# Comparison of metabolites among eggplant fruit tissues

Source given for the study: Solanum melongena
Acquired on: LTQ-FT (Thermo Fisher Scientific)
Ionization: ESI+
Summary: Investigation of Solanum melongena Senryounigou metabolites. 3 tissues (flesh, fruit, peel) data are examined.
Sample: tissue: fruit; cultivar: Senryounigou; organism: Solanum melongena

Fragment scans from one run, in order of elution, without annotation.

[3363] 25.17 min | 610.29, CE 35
397.21:100 448.25:94 577.30:27 398.42:24 449.27:22 195.13:15 365.21:13 368.23:12 436.29:11 236.22:8

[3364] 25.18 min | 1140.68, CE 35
1081.64:100 1082.68:53 1121.64:41 1083.66:22 1122.61:19 1123.60:10 1084.72:7 1053.60:5 1010.63:5 1124.63:3

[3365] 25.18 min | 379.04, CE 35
310.02:100 312.10:27 311.12:14

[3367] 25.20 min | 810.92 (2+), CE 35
736.57:100 680.09:52 737.54:23 788.23:20 722.73:18 1164.54:18 666.11:13 1221.64:13 1165.61:11 1065.51:10

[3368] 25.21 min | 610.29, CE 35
397.22:100 448.29:89 577.35:22 449.28:21 398.35:20 195.08:17 436.29:12 365.29:11 368.33:9 578.47:7

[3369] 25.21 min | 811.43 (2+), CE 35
736.64:100 680.59:31 679.85:29 788.28:18 737.58:18 1164.59:16 1165.60:14 723.13:11 1065.50:10 666.65:9

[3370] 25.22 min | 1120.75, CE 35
1102.51:100 666.32:60 1044.41:41 1101.28:21 1084.36:18 665.35:18 570.58:13 1085.44:13 893.49:11 1045.55:9

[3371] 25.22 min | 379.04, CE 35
310.03:100 312.01:29 311.02:13

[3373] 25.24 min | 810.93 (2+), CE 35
680.11:100 737.09:89 736.33:77 666.04:31 1164.56:31 788.12:30 722.67:28 681.05:21 1165.66:19 1065.55:15

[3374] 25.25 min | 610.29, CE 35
397.24:100 448.28:82 398.30:21 449.30:20 577.36:20 195.08:16 436.21:15 365.32:12 368.19:10 236.27:8

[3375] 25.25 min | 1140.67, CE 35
1081.62:100 1082.71:67 1121.69:43 1083.70:29 1122.70:29 1084.77:7 1123.68:6 1011.95:5 1124.66:5 1111.67:5

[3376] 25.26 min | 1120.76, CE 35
1102.50:100 1044.45:75 666.37:71 665.32:44 1084.98:23 1101.59:20 648.39:16 1085.74:13 893.50:13 892.30:10

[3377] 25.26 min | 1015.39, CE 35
787.25:100 805.21:27 595.26:13 769.37:11 979.23:11 613.19:10 823.05:8 804.32:6 741.44:5 567.38:5

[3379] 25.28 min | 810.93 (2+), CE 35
736.66:100 680.02:65 737.48:27 1164.58:24 666.26:23 681.05:18 722.73:14 788.12:14 1165.60:12 1221.57:11

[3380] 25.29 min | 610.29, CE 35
448.30:100 397.23:98 577.34:25 449.33:25 398.25:24 195.08:17 436.19:14 368.20:14 365.28:12 236.31:9

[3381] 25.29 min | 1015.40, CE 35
787.23:100 805.31:20 786.63:13 613.26:12 769.33:9 823.21:9 595.31:7 979.20:7 804.62:6 585.29:5

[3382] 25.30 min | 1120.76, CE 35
1102.52:100 1044.51:47 666.31:44 1101.50:25 665.28:22 1084.55:12 892.52:11 893.48:7 1045.60:7 486.45:7

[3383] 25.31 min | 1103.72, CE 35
665.34:100 1043.50:33 666.37:31 1083.61:22 1044.52:19 647.35:18 892.19:14 1084.64:13 485.37:13 486.34:11

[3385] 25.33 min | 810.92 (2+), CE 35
736.66:100 679.86:33 680.55:32 1164.58:16 737.50:16 722.66:16 788.62:14 1165.52:11 666.54:11 793.53:10

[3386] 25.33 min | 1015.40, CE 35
787.34:100 805.21:17 979.16:13 786.67:12 613.14:10 769.28:8 567.27:7 804.59:6 585.25:5 595.37:5

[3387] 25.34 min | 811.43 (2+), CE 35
737.06:100 736.36:91 679.81:60 680.63:50 1164.60:42 788.22:28 722.83:24 666.19:23 1165.57:19 1221.59:13

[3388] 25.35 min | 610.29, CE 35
397.21:100 448.28:91 577.30:25 449.28:24 398.28:23 195.18:15 365.17:14 436.24:13 368.28:10 236.20:9

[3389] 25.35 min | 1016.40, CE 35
787.23:100 788.23:29 805.12:22 822.97:12 769.16:8 613.24:7 806.29:6 979.40:5 567.26:4 770.21:3

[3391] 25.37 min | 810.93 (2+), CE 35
736.69:100 680.09:59 737.59:18 788.14:18 1164.52:18 666.20:17 722.64:15 1165.59:12 793.62:10 1065.56:10

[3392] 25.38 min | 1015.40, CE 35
787.28:100 805.24:19 769.49:7 822.94:6 979.24:5 613.36:5 595.32:5 585.37:4 631.09:4 759.31:3

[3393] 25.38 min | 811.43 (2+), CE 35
736.67:100 680.50:36 679.83:29 737.61:20 788.19:18 666.16:15 1164.58:15 722.58:14 1065.58:11 793.05:9

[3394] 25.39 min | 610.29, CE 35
397.31:100 448.27:91 398.29:26 577.29:24 449.27:22 436.15:17 195.15:16 365.26:12 236.28:11 578.28:11

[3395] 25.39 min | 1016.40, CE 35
787.24:100 788.24:28 805.19:25 613.24:8 823.14:8 769.26:6 806.27:6 979.23:5 595.25:4 630.85:4

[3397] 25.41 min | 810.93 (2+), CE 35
736.61:100 680.07:64 1164.55:22 666.12:21 737.45:20 722.70:19 681.04:18 1165.62:16 788.09:16 1221.63:12

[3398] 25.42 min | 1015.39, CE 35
787.21:100 805.41:20 613.29:10 769.26:10 804.74:8 979.44:8 595.35:5 567.40:5 759.30:4 585.29:4

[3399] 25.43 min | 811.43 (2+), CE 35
736.66:100 679.81:35 680.62:33 737.63:20 1164.62:18 722.68:18 788.09:16 1165.62:13 665.83:12 666.63:10

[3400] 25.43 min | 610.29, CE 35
448.24:100 397.28:96 398.30:24 577.30:21 449.26:20 195.18:19 365.24:14 436.20:11 578.36:10 368.24:9

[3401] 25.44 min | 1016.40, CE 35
787.26:100 788.24:32 805.08:32 823.00:12 979.21:10 806.25:9 769.27:7 613.09:6 595.30:4 614.12:4

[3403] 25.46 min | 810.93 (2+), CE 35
737.14:100 736.37:96 680.59:60 679.86:58 1164.65:36 666.10:28 722.61:22 1221.58:17 788.59:16 1165.56:15

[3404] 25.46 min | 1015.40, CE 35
787.33:100 805.18:27 979.16:13 613.20:11 786.53:10 769.30:9 823.20:8 631.12:7 595.24:7 803.98:5

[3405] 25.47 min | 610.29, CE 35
397.27:100 448.30:86 577.35:21 449.28:21 398.39:20 195.15:13 436.36:12 365.28:10 368.22:8 578.30:7

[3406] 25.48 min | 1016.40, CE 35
787.26:100 788.28:36 805.19:33 806.26:13 979.14:10 823.02:9 613.29:9 769.35:6 631.18:5 822.19:5

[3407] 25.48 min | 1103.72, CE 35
665.36:100 1043.42:48 666.39:42 1083.69:27 1044.49:26 647.35:19 486.29:15 485.30:14 607.26:12 1084.57:12

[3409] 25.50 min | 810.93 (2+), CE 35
736.63:100 679.86:35 680.55:33 737.60:20 788.09:19 1164.62:17 722.61:15 1165.58:12 1065.46:10 665.91:10

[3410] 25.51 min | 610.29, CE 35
448.24:100 397.24:87 449.30:28 398.32:27 577.30:24 195.08:16 436.17:13 236.10:11 368.23:11 396.51:11

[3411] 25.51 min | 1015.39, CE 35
787.22:100 805.27:44 979.23:21 769.33:18 804.41:11 631.28:10 759.28:9 613.21:8 585.42:8 741.38:7

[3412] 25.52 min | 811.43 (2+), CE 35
736.35:100 737.16:98 680.13:87 1164.53:28 788.16:24 722.61:23 666.14:22 1165.55:16 681.14:15 1221.59:11

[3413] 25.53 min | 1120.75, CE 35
1102.42:100 666.16:61 1044.44:51 665.25:26 1084.45:26 893.44:20 1103.38:15 667.24:15 1101.02:14 648.54:12

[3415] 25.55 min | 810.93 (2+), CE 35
736.65:100 680.10:54 1164.61:17 666.15:16 737.59:16 788.11:15 722.65:13 681.08:12 1165.61:10 1065.47:8

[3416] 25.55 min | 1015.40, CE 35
787.22:100 805.29:52 979.24:32 823.19:18 803.17:15 785.25:11 613.41:10 758.99:10 804.15:9 769.29:8

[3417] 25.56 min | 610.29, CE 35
397.25:100 448.24:95 577.33:25 398.29:22 449.23:21 195.07:16 436.22:13 365.32:12 368.33:10 578.27:8

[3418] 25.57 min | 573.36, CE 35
411.36:100 556.39:95 435.18:59 541.30:56 523.44:48 542.41:42 557.49:36 412.33:34 555.39:32 505.65:25

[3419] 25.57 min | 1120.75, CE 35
1102.34:100 666.38:41 665.28:26 1044.58:26 1084.52:22 1043.78:14 892.48:13 893.36:12 648.17:10 1103.06:9

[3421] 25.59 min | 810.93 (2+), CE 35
736.61:100 679.87:34 680.53:28 722.72:19 737.58:18 1164.56:17 788.14:14 1165.47:12 665.86:10 666.64:9

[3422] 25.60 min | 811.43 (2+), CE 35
736.65:100 680.14:56 737.60:21 666.24:18 1164.56:17 722.64:13 1165.65:12 681.16:12 1221.55:10 793.74:9

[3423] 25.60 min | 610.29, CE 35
397.28:100 448.21:83 449.29:26 398.30:24 577.35:24 195.11:11 365.24:11 436.25:10 368.18:10 236.24:7

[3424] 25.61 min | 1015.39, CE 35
787.26:100 805.24:59 786.34:25 979.17:22 823.08:17 803.15:14 804.10:13 769.19:12 785.30:12 613.20:9

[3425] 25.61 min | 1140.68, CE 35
1081.65:100 1082.69:58 1121.65:34 1122.71:27 1083.69:23 1123.75:8 1084.80:7 1010.58:7 1053.69:5 1111.70:4

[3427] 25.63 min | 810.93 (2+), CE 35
736.61:100 679.85:40 680.58:32 1164.59:17 737.62:16 788.13:15 665.95:12 1165.64:12 666.66:11 722.47:11

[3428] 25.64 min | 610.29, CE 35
448.32:100 397.34:98 398.32:27 449.32:27 577.36:27 195.16:16 436.20:16 368.22:12 365.29:11 578.33:9

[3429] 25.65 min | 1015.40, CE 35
787.32:100 805.26:53 979.23:29 804.54:27 613.28:19 769.24:13 631.32:13 759.37:12 806.23:11 786.19:11

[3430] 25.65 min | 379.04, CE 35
310.04:100 312.00:26 311.13:16 309.18:5

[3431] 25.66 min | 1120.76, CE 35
1102.55:100 665.37:38 1044.46:32 666.43:26 1084.80:25 892.51:16 1101.86:15 1045.48:11 893.51:10 1083.93:9

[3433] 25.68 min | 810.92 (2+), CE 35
736.63:100 680.10:58 1164.54:21 737.62:19 722.76:14 666.11:13 1165.65:11 1221.64:10 680.98:10 788.68:9

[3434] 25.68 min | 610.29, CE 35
397.21:100 448.24:93 577.34:21 449.34:21 398.28:19 195.14:17 436.31:12 368.23:11 365.25:11 578.33:7

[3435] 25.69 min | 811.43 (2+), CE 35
736.61:100 679.83:31 680.56:30 737.63:21 1164.56:14 722.62:13 665.86:12 1165.56:11 787.99:11 1221.60:7

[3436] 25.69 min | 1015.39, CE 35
787.21:100 805.03:97 979.17:53 759.04:25 786.44:21 741.14:20 631.27:16 613.44:12 980.37:12 776.90:11

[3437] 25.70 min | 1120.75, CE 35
1102.59:100 665.39:70 666.42:58 1101.79:45 1044.74:37 893.37:31 1084.69:27 1044.02:12 505.33:9 570.63:9

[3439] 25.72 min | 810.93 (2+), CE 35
736.61:100 680.11:69 737.59:21 1164.56:20 722.61:18 788.24:18 681.14:15 666.70:14 665.92:13 1165.51:12

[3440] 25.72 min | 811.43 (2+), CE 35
736.65:100 680.06:53 1164.61:17 788.15:17 737.58:17 722.68:16 666.12:12 681.11:11 1165.60:11 1065.49:9

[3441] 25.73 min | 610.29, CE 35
397.27:100 448.32:90 449.28:26 398.33:23 577.33:19 195.10:14 365.25:13 368.20:12 436.26:11 236.27:8

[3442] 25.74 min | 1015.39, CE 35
787.23:100 805.24:88 979.11:71 758.99:48 769.35:26 740.98:25 804.46:23 613.28:18 595.31:15 997.22:14

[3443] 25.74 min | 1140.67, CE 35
1081.66:100 1082.64:56 1121.66:45 1083.64:22 1122.60:21 1123.61:9 1010.63:7 1084.62:6 1111.77:4 1054.72:3

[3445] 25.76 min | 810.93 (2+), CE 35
736.66:100 680.10:58 737.64:20 1164.60:17 1165.62:14 788.69:12 666.54:12 787.99:11 665.90:10 1065.53:10

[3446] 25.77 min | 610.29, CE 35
397.29:100 448.27:93 449.30:26 398.30:25 577.37:20 195.06:17 365.42:12 436.24:11 368.18:9 236.22:8

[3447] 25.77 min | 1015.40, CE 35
805.05:100 787.26:96 979.28:76 759.05:63 741.11:33 806.01:33 769.33:28 786.65:26 631.27:24 613.12:20

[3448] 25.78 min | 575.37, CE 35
543.42:100 544.47:32 525.47:24 411.38:21 437.42:17 526.48:15 557.62:14 413.38:12 558.46:10 556.37:10

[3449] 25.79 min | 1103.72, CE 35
665.30:100 666.36:52 1043.55:39 1083.60:22 647.31:19 1044.49:19 1084.65:18 485.38:16 607.39:15 486.35:12

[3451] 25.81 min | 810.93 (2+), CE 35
736.67:100 679.90:48 680.58:24 1164.59:22 737.58:19 666.14:15 722.51:14 1165.54:9 787.86:9 793.79:8

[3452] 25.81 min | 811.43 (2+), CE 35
736.61:100 680.09:55 737.61:20 722.69:17 788.16:17 1164.61:16 665.88:12 681.04:12 1165.63:10 666.63:9

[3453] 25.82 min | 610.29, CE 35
397.26:100 448.31:84 577.30:25 398.29:21 449.30:21 195.05:15 436.21:13 365.30:13 368.19:10 578.28:8

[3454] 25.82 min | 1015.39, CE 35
805.08:100 787.43:73 979.26:59 759.06:52 786.82:30 613.39:28 741.15:24 823.01:19 631.17:16 806.22:16

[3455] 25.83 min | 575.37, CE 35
543.45:100 413.29:85 558.39:59 525.37:55 437.27:34 544.40:28 526.43:27 414.39:25 409.32:22 557.41:22

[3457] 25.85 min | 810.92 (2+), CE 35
680.11:100 736.38:86 737.09:82 666.14:32 1164.58:28 722.67:24 788.25:21 1165.56:20 680.99:15 1221.64:14

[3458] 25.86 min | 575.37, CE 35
413.32:100 543.35:94 558.39:53 437.23:49 525.37:46 414.39:30 544.41:26 557.37:23 409.28:22 526.40:20

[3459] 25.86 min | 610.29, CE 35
448.26:100 397.29:91 398.43:28 577.36:28 449.38:22 195.18:19 365.27:14 436.30:12 578.40:9 368.37:9

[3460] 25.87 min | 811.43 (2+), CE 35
737.10:100 736.39:98 680.09:89 1164.61:29 788.12:26 666.10:26 722.70:25 681.14:19 1165.65:19 1221.65:13

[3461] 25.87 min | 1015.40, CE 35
787.26:100 805.09:92 759.05:47 979.32:40 631.15:18 997.03:18 595.33:16 823.10:16 806.33:14 741.32:13

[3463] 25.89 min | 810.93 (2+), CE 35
736.67:100 680.59:35 679.82:34 788.16:22 737.60:22 722.73:21 1164.55:21 1165.58:14 1065.45:12 665.89:10

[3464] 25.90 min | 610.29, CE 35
448.24:100 397.27:95 398.30:22 577.37:21 449.33:20 195.20:16 365.13:14 436.26:13 368.28:11 396.46:8

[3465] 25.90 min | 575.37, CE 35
413.33:100 543.33:91 558.38:62 525.27:51 437.30:44 414.52:29 544.47:27 526.44:27 409.27:26 557.42:20

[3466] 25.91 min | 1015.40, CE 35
787.25:100 805.18:79 979.32:62 759.07:36 997.37:32 613.29:22 769.19:22 978.65:19 741.19:19 804.57:17

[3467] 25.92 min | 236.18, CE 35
86.06:100 87.15:5

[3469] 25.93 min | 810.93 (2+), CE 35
736.70:100 680.11:61 1164.52:20 666.17:17 722.68:17 737.67:16 788.16:16 1165.61:13 681.12:10 793.72:10

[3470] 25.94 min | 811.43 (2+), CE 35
736.63:100 680.09:52 737.60:20 1164.58:18 666.13:15 788.13:14 680.98:10 1165.61:9 723.19:9 1065.48:8

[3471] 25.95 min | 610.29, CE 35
448.25:100 397.29:94 577.40:28 449.37:22 398.33:21 195.16:18 365.29:14 396.60:13 436.21:12 368.32:10

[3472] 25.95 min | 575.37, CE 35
543.47:100 558.41:51 413.30:48 437.24:46 557.30:45 544.56:36 525.47:29 526.54:17 438.33:14 409.38:13

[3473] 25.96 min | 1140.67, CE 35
1081.65:100 1082.68:54 1121.72:47 1083.62:24 1122.66:23 1123.66:9 1084.73:5 1011.79:3 1053.71:3 914.56:2

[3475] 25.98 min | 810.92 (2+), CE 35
736.67:100 680.12:70 737.66:24 722.67:19 788.13:19 1164.64:18 681.04:12 1165.65:12 666.58:11 1221.63:9

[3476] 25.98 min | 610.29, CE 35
448.25:100 397.33:96 398.31:27 449.34:22 577.34:22 195.12:15 365.30:14 436.22:13 368.21:11 578.37:9

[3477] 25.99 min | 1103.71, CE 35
665.31:100 1043.39:35 666.36:34 1083.73:25 647.38:21 1044.46:18 892.48:16 486.39:12 485.37:11 607.46:11

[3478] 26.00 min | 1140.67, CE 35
1081.61:100 1082.65:51 1121.61:40 1122.76:25 1083.62:16 1123.76:9 1084.63:7 1010.54:4 1011.59:3 1124.82:3

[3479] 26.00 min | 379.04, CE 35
310.05:100 312.12:27 311.10:14

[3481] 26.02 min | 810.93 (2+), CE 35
737.14:100 680.13:97 736.36:95 1164.61:26 788.18:25 666.53:19 722.76:18 1165.58:18 1065.54:15 1221.58:14

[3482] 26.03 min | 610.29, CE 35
448.28:100 397.34:94 449.31:27 577.36:26 398.28:25 195.15:18 365.24:13 368.22:10 396.49:10 236.28:9
